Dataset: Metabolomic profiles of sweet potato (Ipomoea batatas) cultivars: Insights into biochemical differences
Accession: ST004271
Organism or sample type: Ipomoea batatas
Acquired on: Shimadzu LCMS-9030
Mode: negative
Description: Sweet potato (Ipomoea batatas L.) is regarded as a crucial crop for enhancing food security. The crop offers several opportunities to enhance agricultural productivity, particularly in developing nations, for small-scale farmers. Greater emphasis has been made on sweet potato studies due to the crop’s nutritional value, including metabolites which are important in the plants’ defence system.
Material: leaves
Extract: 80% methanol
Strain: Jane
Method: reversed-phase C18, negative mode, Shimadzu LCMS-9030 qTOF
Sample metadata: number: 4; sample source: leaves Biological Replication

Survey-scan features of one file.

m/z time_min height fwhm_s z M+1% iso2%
513.3080 6.51 3.6e4 12 1 31 -
613.2333 6.51 1.6e4 6 1 46 -
611.2849 6.51 1.3e4 13 1 34 5
559.6569 6.51 5.6e3 5 - - -
559.8754 6.51 4.9e3 5 - - -
277.2174 6.51 1.3e4 7 1 24 -
560.1946 6.51 5.0e3 5 2 43 -
559.9290 6.51 4.8e3 6 - - -
559.7812 6.52 4.6e3 6 - - -
552.2859 6.52 1.6e4 11 1 23 -
406.2603 6.52 5.6e3 6 1 29 -
502.2949 6.52 5.0e3 7 1 43 -
559.9835 6.53 4.9e3 6 - - -
549.4237 6.53 5.3e3 2 - - -
474.2633 6.55 6.9e3 6 1 33 -
562.3183 6.55 2.8e4 10 - - -
559.8441 6.55 5.0e3 7 - - -
713.3524 6.56 1.8e4 6 1 38 39
723.3823 6.56 1.2e5 6 1 39 11
677.3767 6.56 1.6e4 6 1 39 -
791.3696 6.56 6.1e3 6 1 39 -
809.3283 6.57 7.9e3 6 - - -
795.3126 6.57 7.0e3 6 1 46 -
563.3207 6.58 8.0e3 9 1 25 -
518.2535 6.58 1.3e4 7 - - -
577.4174 6.66 4.7e3 1 - - -
645.2576 6.68 2.3e4 16 1 37 -
559.4793 6.68 7.5e3 1 - - -
578.3947 6.68 4.8e3 2 - - -
577.1468 6.70 4.2e4 2 - - -
578.0799 6.70 6.8e3 8 - - -
579.1573 6.70 5.2e3 8 - - -
297.1531 6.71 5.4e3 10 - - -
578.1095 6.72 7.3e3 8 - - -
578.0508 6.72 5.6e3 9 - - -
579.4169 6.73 4.9e3 7 - - -
578.9607 6.73 4.7e3 10 - - -
577.8972 6.73 5.3e3 2 - - -
529.3029 6.74 1.7e4 7 1 33 7
577.5796 6.74 5.7e3 8 1 54 -
580.2737 6.74 2.5e4 13 - - -
578.1652 6.75 7.5e3 9 - - -
577.8069 6.75 6.1e3 9 3 120 -
594.2778 6.75 7.9e4 10 - - -
699.3822 6.75 3.5e4 13 1 41 -
693.1998 6.75 9.9e3 7 - - -
677.1953 6.75 6.2e3 8 1 48 45
577.9187 6.75 5.7e3 8 - - -
578.2198 6.75 5.1e3 8 - - -
578.4483 6.76 6.4e3 8 3 65 -
577.7756 6.76 5.4e3 6 - - -
653.3764 6.76 5.1e3 7 - - -
577.2702 6.76 6.2e5 16 1 48 18
593.2744 6.76 2.5e5 11 - - -
595.2802 6.76 1.8e4 11 - - -
578.4211 6.76 6.4e3 15 - - -
577.4859 6.76 5.9e3 6 - - -
578.1950 6.77 6.0e3 7 3 59 -
577.9989 6.77 5.6e3 9 - - -
581.2751 6.78 5.8e3 13 1 24 -
577.6564 6.78 4.7e3 9 - - -
594.4054 6.79 4.6e3 2 2 44 -
661.2618 6.81 6.9e3 12 - - -
561.3289 6.82 6.9e4 6 - - -
551.2995 6.83 8.3e3 6 1 33 35
562.3316 6.83 2.4e4 6 1 25 -
577.1416 6.86 3.1e4 2 - - -
553.2701 6.86 1.1e4 10 - - -
785.3285 6.88 4.6e3 13 1 55 -
476.2772 6.89 1.8e4 6 1 24 -
474.2634 6.89 8.3e4 8 - - -
475.2667 6.90 2.2e4 8 - - -
574.1889 6.90 5.3e3 8 1 46 -
725.3983 6.91 5.7e3 6 1 41 -
863.3878 6.92 5.0e3 14 1 54 -
505.3031 6.93 1.9e4 6 1 27 -
577.1387 6.93 1.2e4 2 - - -
564.3317 6.93 3.0e4 15 1 32 -
520.2690 6.93 2.3e4 8 1 27 -
577.1519 6.94 9.1e3 2 - - -
593.4223 6.94 5.7e3 3 - - -
531.1468 6.96 5.0e3 10 - - -
505.2581 6.96 6.1e3 8 - - -
577.1484 6.98 5.4e3 3 - - -
431.2210 6.99 1.9e5 10 1 23 5
504.3104 7.00 5.1e3 17 - - -
443.2211 7.01 4.5e4 11 1 25 6
499.2086 7.01 9.0e3 11 - - -
537.3289 7.02 8.4e3 5 - - -
353.2006 7.06 5.1e3 8 - - -
419.2209 7.06 4.7e3 9 - - -
311.1688 7.12 1.9e4 13 - - -
579.2855 7.16 1.2e5 10 1 32 12
598.2988 7.18 5.9e3 9 1 21 -
596.4349 7.18 4.9e3 4 - - -
595.2901 7.18 4.2e5 10 1 33 -
695.2154 7.18 6.9e3 8 1 45 -
596.4598 7.20 4.6e3 6 - - -
597.2958 7.21 3.2e4 9 - - -
579.4314 7.21 5.2e3 2 1 33 -
663.2775 7.23 1.8e4 10 - - -
595.4488 7.24 5.1e3 6 - - -
664.2807 7.25 6.3e3 10 - - -
595.4594 7.26 9.0e3 2 - - -
647.2729 7.26 4.7e3 11 - - -
115.9203 7.28 5.9e3 10 - - -
533.2893 7.28 4.9e3 7 1 32 -
819.5282 7.29 6.4e3 28 1 54 18
638.3660 7.29 7.3e3 3 1 56 20
396.1169 7.29 6.8e3 4 1 35 48
544.2665 7.29 6.8e3 4 - - -
439.2472 7.29 6.2e3 7 1 28 -
377.1431 7.30 2.0e4 5 1 32 10
501.2244 7.30 9.8e3 4 1 25 -
116.9280 7.30 7.8e3 34 - - -
421.2277 7.30 5.7e3 8 - - -
433.2367 7.31 2.9e5 7 1 24 5
476.2790 7.31 2.9e5 7 1 26 5
595.4353 7.31 5.3e3 2 - - -
507.2735 7.32 7.0e3 8 1 31 -
576.2046 7.32 2.6e4 7 1 40 12
293.1794 7.32 6.3e3 8 1 19 -
910.5234 7.32 5.5e3 7 1 55 -
867.4813 7.33 4.8e3 8 1 50 -
880.4849 7.34 1.6e4 7 - - -
445.7092 7.34 6.5e3 10 - - -
277.2175 7.35 1.5e4 10 - - -
533.1623 7.35 1.0e4 7 - - -
879.4815 7.35 3.2e4 7 - - -
913.4636 7.35 1.0e4 9 1 52 -
448.2456 7.35 7.3e3 11 1 15 -
881.4878 7.35 5.3e3 7 1 22 -
445.9969 7.35 4.9e3 5 2 69 -
445.9478 7.35 4.7e3 8 - - -
445.2370 7.36 6.6e5 17 1 42 8
513.2243 7.36 1.7e4 20 1 26 -
445.6809 7.36 6.1e3 9 - - -
446.0228 7.36 5.1e3 8 - - -
445.5099 7.36 7.1e3 8 - - -
445.4560 7.36 5.6e3 6 3 122 -
445.8057 7.36 5.2e3 8 - - -
445.6541 7.36 5.0e3 9 - - -
545.1623 7.37 1.0e5 10 1 37 12
891.4815 7.37 3.8e4 7 1 50 17
277.1535 7.37 2.1e4 10 - - -
581.1834 7.37 1.6e4 8 1 39 14
915.4984 7.37 5.5e3 8 1 44 -
481.2580 7.37 1.7e5 9 1 25 -
543.1675 7.37 6.1e3 9 - - -
853.4657 7.37 1.2e4 12 1 50 -
445.8340 7.37 6.1e3 8 - - -
446.3730 7.37 5.0e3 9 - - -
564.1361 7.39 6.6e3 9 - - -
446.1993 7.39 4.9e3 10 - - -
476.4067 7.41 5.2e3 2 - - -
555.2856 7.42 3.6e5 12 1 30 11
558.2886 7.43 9.7e3 10 - - -
445.7307 7.43 5.8e3 8 - - -
571.2901 7.44 4.2e4 9 1 29 -
556.4273 7.47 4.6e3 3 - - -
877.4039 7.49 1.0e4 12 1 56 21
407.2211 7.49 6.5e4 17 1 22 -
277.1557 7.52 8.8e3 2 - - -
507.2739 7.54 8.0e3 9 1 31 -
635.2526 7.54 9.4e3 7 - - -
409.2366 7.57 4.1e4 10 1 22 -
555.1530 7.58 5.9e3 3 - - -
555.1680 7.59 5.9e3 2 - - -
623.2731 7.59 5.9e3 18 - - -
325.1847 7.59 2.3e4 15 1 23 -
379.1588 7.60 1.1e4 6 1 34 -
398.1328 7.61 6.2e3 6 1 30 38
549.2458 7.61 5.3e3 9 - - -
642.3972 7.62 5.9e3 5 1 51 22
715.3716 7.62 1.2e4 8 1 47 14
555.4286 7.62 4.9e3 12 - - -
452.2791 7.64 1.5e4 7 1 26 -
483.2734 7.65 1.0e5 8 1 24 -
551.2607 7.65 5.3e3 5 1 26 -
481.3903 7.65 4.7e3 7 - - -
581.3013 7.67 9.0e4 8 1 32 13
485.2797 7.67 5.7e3 8 1 18 -
597.3058 7.68 1.9e4 7 1 31 9
547.3051 7.69 6.6e4 8 1 31 -
515.2401 7.72 1.9e4 30 - - -
545.1828 7.73 6.3e3 12 - - -
447.5597 7.74 9.2e3 3 - - -
435.2523 7.74 9.3e3 7 - - -
280.1728 7.76 6.4e3 2 - - -
448.7655 7.76 5.1e3 16 - - -
447.6272 7.77 1.0e4 6 - - -
448.0138 7.77 8.3e3 13 - - -
478.2946 7.77 1.0e4 15 - - -
448.3912 7.77 7.0e3 15 - - -
447.7253 7.78 1.1e4 14 - - -
447.5949 7.78 7.3e3 7 - - -
447.9907 7.78 6.4e3 12 - - -
447.8965 7.78 8.8e3 10 - - -
447.6714 7.78 8.5e3 13 - - -
280.1708 7.78 7.5e3 9 - - -
